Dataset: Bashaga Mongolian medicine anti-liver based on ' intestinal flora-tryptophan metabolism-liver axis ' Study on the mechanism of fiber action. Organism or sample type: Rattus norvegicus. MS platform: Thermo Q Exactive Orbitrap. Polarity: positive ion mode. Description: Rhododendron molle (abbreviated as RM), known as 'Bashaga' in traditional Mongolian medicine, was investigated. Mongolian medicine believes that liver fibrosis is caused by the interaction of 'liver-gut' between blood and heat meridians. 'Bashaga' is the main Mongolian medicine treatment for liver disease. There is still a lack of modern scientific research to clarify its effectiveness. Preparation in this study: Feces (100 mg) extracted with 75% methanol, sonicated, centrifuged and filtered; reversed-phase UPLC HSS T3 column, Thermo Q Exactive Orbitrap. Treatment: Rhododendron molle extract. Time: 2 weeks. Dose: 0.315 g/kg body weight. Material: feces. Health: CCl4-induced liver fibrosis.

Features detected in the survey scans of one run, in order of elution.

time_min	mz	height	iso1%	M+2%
9.24	498.400	5.2e5	-	-
9.24	644.457	4.4e5	-	-
9.24	447.346	3.6e5	-	-
9.28	455.313	2.8e6	25	-
9.28	482.324	2.0e6	-	-
9.28	655.459	1.6e6	-	-
9.28	405.299	1.4e6	-	-
9.28	450.358	1.3e6	36	-
9.28	645.503	1.3e6	-	-
9.28	353.268	1.1e6	-	-
9.28	444.310	1.1e6	-	-
9.28	397.310	8.7e5	-	-
9.28	600.431	8.4e5	-	-
9.28	454.374	8.0e5	-	-
9.28	339.289	5.7e5	-	-
9.28	380.209	5.5e5	-	-
9.28	415.303	5.1e5	-	-
9.28	111.117	3.3e5	-	-
9.28	367.336	2.4e5	-	-
9.28	107.967	2.4e5	-	-
9.31	139.112	2.4e6	-	-
9.31	118.065	2.4e6	-	-
9.31	396.204	2.2e6	17	31
9.31	157.122	2.2e6	-	-
9.31	427.320	1.9e6	27	-
9.31	143.107	1.8e6	-	-
9.31	241.216	1.5e6	-	-
9.31	121.101	1.4e6	-	-
9.31	125.096	1.3e6	-	-
9.31	541.334	1.3e6	-	-
9.31	223.206	1.3e6	-	-
9.31	129.091	1.1e6	-	-
9.31	372.289	9.6e5	-	-
9.31	123.117	9.1e5	-	-
9.31	109.102	8.9e5	-	-
9.31	349.294	8.5e5	-	-
9.31	437.221	8.5e5	-	-
9.31	199.206	7.8e5	-	-
9.31	349.273	7.6e5	37	-
9.31	305.268	7.2e5	-	-
9.31	137.132	6.9e5	-	-
9.31	371.277	6.7e5	-	-
9.31	111.081	6.6e5	-	-
9.31	115.076	6.3e5	-	-
9.31	200.247	6.1e5	-	-
9.31	378.209	5.8e5	-	-
9.31	481.292	5.7e5	-	-
9.31	151.148	5.5e5	-	-
9.31	165.164	5.1e5	-	-
9.31	498.145	5.1e5	-	-
9.31	515.371	5.0e5	-	-
9.31	395.222	4.9e5	-	-
9.31	679.441	4.9e5	-	-
9.31	402.212	4.6e5	-	-
9.31	491.373	3.3e5	-	-
9.31	641.509	2.3e5	-	-
9.35	414.358	2.5e6	-	-
9.35	511.351	2.3e6	32	-
9.35	365.320	1.8e6	40	-
9.35	247.206	1.5e6	-	-
9.35	415.357	1.3e6	32	-
9.35	556.405	1.3e6	-	-
9.35	119.086	6.8e5	-	-
9.35	531.366	6.6e5	41	-
9.35	200.227	5.8e5	-	-
9.35	107.086	5.8e5	-	-
9.35	257.226	5.4e5	-	-
9.35	261.221	5.3e5	-	-
9.35	235.205	4.7e5	-	-
9.35	473.362	4.6e5	-	-
9.35	586.417	3.5e5	-	-
9.35	374.225	3.1e5	-	-
9.35	573.909	3.1e5	-	-
9.35	519.404	2.6e5	-	-
9.35	130.164	2.6e5	-	-
9.35	498.326	2.4e5	-	-
9.35	242.284	2.2e5	-	-
9.38	217.195	2.7e6	22	-
9.38	443.352	2.6e6	34	-
9.38	189.164	2.6e6	14	-
9.38	203.179	2.5e6	16	-
9.38	219.174	2.0e6	22	-
9.38	457.292	1.5e6	-	-
9.38	175.148	1.4e6	-	-
9.38	207.174	1.3e6	-	-
9.38	497.360	1.3e6	-	-
9.38	457.329	1.1e6	34	-
9.38	205.159	1.0e6	-	-
9.38	383.330	9.7e5	-	-
9.38	193.159	9.1e5	-	-
9.38	229.195	8.9e5	-	-
9.38	133.101	8.5e5	-	-
9.38	417.300	8.5e5	-	-
9.38	231.174	8.3e5	-	-
9.38	187.148	7.8e5	-	-
9.38	147.117	7.2e5	-	-
9.38	159.117	7.2e5	-	-
9.38	227.179	7.1e5	-	-
9.38	233.190	6.9e5	-	-
9.38	161.132	6.7e5	-	-
9.38	145.101	5.9e5	-	-
9.38	221.190	5.6e5	-	-
9.38	173.133	5.4e5	-	-
9.38	489.369	5.2e5	-	-
9.38	435.347	4.4e5	-	-
9.38	515.335	4.2e5	-	-
9.38	315.268	4.2e5	-	-
9.38	177.127	4.0e5	-	-
9.38	381.315	3.7e5	-	-
9.38	406.303	3.5e5	-	-
9.38	465.297	3.2e5	-	-
9.38	631.453	2.9e5	-	-
9.38	131.086	2.7e5	-	-
9.38	471.308	2.6e5	-	-
9.38	191.143	2.5e5	-	-
9.38	627.422	2.2e5	-	-
9.42	245.190	2.3e6	-	-
9.42	385.310	1.9e6	-	-
9.42	512.379	1.6e6	-	-
9.42	313.252	1.4e6	-	-
9.42	331.263	1.4e6	-	-
9.42	259.206	1.0e6	-	-
9.42	203.143	9.2e5	-	-
9.42	327.268	8.4e5	-	-
9.42	468.382	7.0e5	-	-
9.42	375.289	6.2e5	-	-
9.42	551.395	6.1e5	71	-
9.42	112.520	6.0e5	-	-
9.42	217.159	4.3e5	-	-
9.42	339.268	4.3e5	-	-
9.42	484.472	3.9e5	-	-
9.42	285.221	2.5e5	-	-
9.42	174.957	2.4e5	-	-
9.45	585.472	1.1e6	-	-
9.45	567.461	9.1e5	-	-
9.45	437.303	8.6e5	-	-
9.45	490.361	7.1e5	-	-
9.45	433.341	4.5e5	-	-
9.45	329.283	2.9e5	-	-
9.45	373.273	2.8e5	-	-
9.45	517.332	2.5e5	-	-
9.49	365.269	1.2e6	-	-
9.49	412.258	7.1e5	-	-
9.49	359.201	2.6e5	-	-
9.52	468.353	1.8e6	28	-
9.52	507.369	9.1e5	56	-
9.52	389.268	6.2e5	-	-
9.52	295.263	6.1e5	-	-
9.52	394.318	5.8e5	-	-
9.52	354.318	5.1e5	-	-
9.52	473.308	3.3e5	-	-
9.56	485.356	1.7e6	46	-
9.56	310.274	1.5e6	24	-
9.56	409.382	1.4e6	31	-
9.56	282.279	2.3e5	-	-
9.60	359.294	2.5e6	-	-
9.60	424.327	2.4e6	19	-
9.60	463.342	2.3e6	50	-
9.60	309.242	1.4e6	23	-
9.60	277.216	1.3e6	-	-
9.60	433.367	9.8e5	-	-
9.60	465.820	6.9e5	46	-
9.60	454.829	3.9e5	-	-
9.60	309.278	3.5e5	-	-
9.60	803.521	3.1e5	69	-
9.60	847.549	2.7e5	78	-
9.60	130.154	2.7e5	-	-
9.60	484.274	2.3e5	-	-
9.63	457.367	2.7e6	36	-
9.63	343.222	1.5e6	-	-
9.63	398.199	1.2e6	-	-
9.63	235.242	1.0e6	-	-
9.63	394.203	1.0e6	-	-
9.63	432.816	8.9e5	-	-
9.63	864.624	8.1e5	-	-
9.63	179.143	7.6e5	-	-
9.63	437.231	6.1e5	-	-
9.63	413.378	6.0e5	31	-
9.63	165.127	5.8e5	-	-
9.63	471.346	5.3e5	-	-
9.63	429.282	5.1e5	-	-
9.63	125.133	5.0e5	-	-
9.63	181.159	4.7e5	-	-
9.63	111.117	3.9e5	-	-
9.63	199.169	3.8e5	-	-
9.63	151.112	3.7e5	-	-
9.63	651.427	3.1e5	-	-
9.63	826.037	2.7e5	-	-
9.63	291.232	2.3e5	-	-
9.67	524.371	2.6e6	26	-
9.67	393.315	2.1e6	-	-
9.67	380.300	2.1e6	-	-
9.67	399.325	1.8e6	33	-
9.67	308.258	1.3e6	-	-
9.67	453.336	1.3e6	20	-
9.67	417.336	1.1e6	-	-
9.67	443.807	9.5e5	-	-
9.67	441.831	8.9e5	-	-
9.67	297.279	8.4e5	-	-
9.67	363.289	5.1e5	-	-
